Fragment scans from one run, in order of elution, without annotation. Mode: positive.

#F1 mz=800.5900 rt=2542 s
782.6788(100)
766.7626(5)
764.7475(12)
741.7570(2)
740.7380(2)
739.6937(2)
682.6410(1)
660.6239(2)
659.6781(22)
641.6601(12)
620.5949(1)
617.7578(1)
560.5304(2)
532.4443(2)
501.5300(1)
489.5013(1)
409.4570(1)
392.4337(4)
184.9913(1)
184.0527(36)

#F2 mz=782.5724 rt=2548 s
765.4043(3)
764.7081(100)
746.6965(1)
723.6632(5)
721.7596(1)
682.7903(1)
641.6307(28)
559.5450(2)
542.4120(8)
391.3673(1)
184.0350(15)

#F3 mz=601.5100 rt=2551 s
584.6542(3)
583.6280(3)
368.4287(2)
367.4392(1)
345.4265(1)
344.4127(2)
341.4076(2)
315.3329(60)
314.3247(100)
313.3343(52)
312.3163(1)
271.2685(3)
270.2720(6)
269.2753(4)
204.1679(2)
203.2537(3)
172.1381(1)
171.1318(2)
131.0418(1)

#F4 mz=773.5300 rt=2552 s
764.7745(4)
756.6686(4)
755.6300(43)
754.9582(12)
742.7062(3)
741.7012(3)
738.5359(5)
719.5731(3)
715.7111(8)
714.6635(9)
713.6967(8)
675.6438(11)
667.1455(3)
649.6612(10)
632.6967(28)
601.6721(17)
600.7649(17)
591.6772(3)
588.6196(4)
521.6031(3)
519.5093(7)
518.5126(3)
506.3687(4)
499.9940(3)
478.4086(4)
391.3858(25)
390.3410(20)
384.3327(12)
383.3348(12)
365.3985(3)
364.1881(5)
339.3527(55)
337.3029(34)
313.2721(4)
184.9536(14)
184.0042(100)

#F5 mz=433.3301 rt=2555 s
416.4564(3)
323.0233(2)
320.9925(1)
307.1975(30)
293.1941(27)
289.1204(100)
275.1382(100)
273.7528(2)
272.9510(1)
167.0576(3)
148.9792(14)
141.0837(85)
127.0535(80)
99.0569(21)

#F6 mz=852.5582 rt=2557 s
835.8410(5)
834.7016(78)
820.7931(19)
816.7667(8)
809.5073(11)
794.8328(6)
793.7540(15)
792.6708(10)
783.2366(5)
765.7483(9)
754.9532(4)
747.7773(13)
729.7684(4)
718.4752(6)
714.6704(4)
712.6786(3)
711.7756(8)
691.9549(6)
679.8226(3)
667.7869(100)
666.5977(11)
662.5459(3)
649.8382(5)
629.6811(3)
615.6351(4)
600.2198(5)
585.6536(4)
584.5726(6)
582.5212(6)
572.6697(5)
567.9106(7)
551.6472(4)
543.8290(4)
481.3167(4)
465.3783(4)
184.1537(8)

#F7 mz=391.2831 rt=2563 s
373.3315(4)
279.9941(1)
279.1180(94)
261.1157(11)
166.9608(21)
148.9491(100)
113.0685(27)

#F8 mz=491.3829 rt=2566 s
483.3701(6)
482.1970(21)
475.8734(21)
474.4192(11)
473.5033(100)
472.7777(14)
449.3559(5)
447.1737(11)
433.3868(15)
431.2830(31)
423.6921(4)
420.2655(7)
403.4319(13)
389.2787(5)
385.7597(6)
378.8883(8)
377.2984(9)
373.3067(4)
372.4471(4)
370.2850(7)
363.3483(7)
353.3993(5)
341.4175(9)
338.3707(6)
277.3405(9)
271.2728(4)
267.2809(4)
237.2834(4)
216.2608(6)
209.1437(5)
201.1754(8)
197.1703(7)
151.1021(4)
149.1293(3)
137.1308(7)
108.9994(6)

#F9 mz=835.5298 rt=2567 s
818.6285(3)
817.7205(45)
804.4113(2)
803.7715(5)
801.7577(2)
800.7870(2)
799.8879(5)
792.7156(2)
777.7720(7)
776.6878(10)
775.4473(3)
748.8843(4)
747.6774(3)
743.3765(2)
737.7314(5)
707.4431(4)
694.8405(10)
676.7222(3)
674.6183(2)
669.5665(2)
668.8118(2)
650.6624(100)
649.7510(8)
623.6389(3)
622.5362(2)
605.5591(4)
604.5706(3)
575.6284(18)
569.6490(3)
555.4683(5)
551.3827(2)
482.5596(16)
481.4938(6)
392.3737(3)
341.3930(2)
184.2011(4)

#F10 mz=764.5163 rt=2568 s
747.6295(3)
746.6379(83)
745.6702(4)
721.5508(3)
705.6772(2)
666.6812(2)
664.5417(20)
641.6143(2)
640.6644(2)
623.6041(100)
622.9467(5)
605.6134(2)
543.5358(2)
541.4847(35)
526.4219(3)
524.4036(11)
498.3432(14)
496.3668(5)
480.4325(4)
472.4125(25)
446.5278(2)
404.3943(7)
401.3193(22)
398.2914(2)
390.3066(29)
375.2605(68)
373.1920(2)
364.3116(3)
341.3729(3)
339.4011(3)
313.3088(2)
301.2175(3)
293.2719(2)
283.2507(4)
265.1549(2)
183.9931(62)

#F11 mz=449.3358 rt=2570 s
438.2952(8)
433.4063(9)
431.5100(100)
421.4728(11)
417.4614(17)
413.5096(12)
408.4823(2)
407.3712(12)
405.3216(4)
396.6851(3)
393.2144(4)
392.4626(6)
391.3988(7)
389.4566(11)
373.4476(13)
367.2368(3)
360.3519(2)
346.3829(2)
344.9407(5)
297.1393(2)
291.1309(5)
289.2687(5)
265.2357(2)
259.2699(4)
231.2692(2)
230.1289(2)
201.1196(2)
184.1142(2)
173.1457(2)
162.1727(3)
149.0779(6)
123.0397(3)
107.1235(2)

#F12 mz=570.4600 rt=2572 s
570.4629(25)
451.4343(2)
396.3741(2)
395.3709(6)
394.3673(2)
370.3580(38)
369.3553(100)
368.3519(43)
330.3279(1)
329.3237(5)
328.3210(2)
313.3002(3)
312.2975(10)
311.2942(6)
124.1199(15)
123.1166(35)
102.0910(2)

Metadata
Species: Papio anubis
Acquired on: LTQ Orbitrap Velos (Thermo Scientific)
Material: fetal cardiac tissue
Project: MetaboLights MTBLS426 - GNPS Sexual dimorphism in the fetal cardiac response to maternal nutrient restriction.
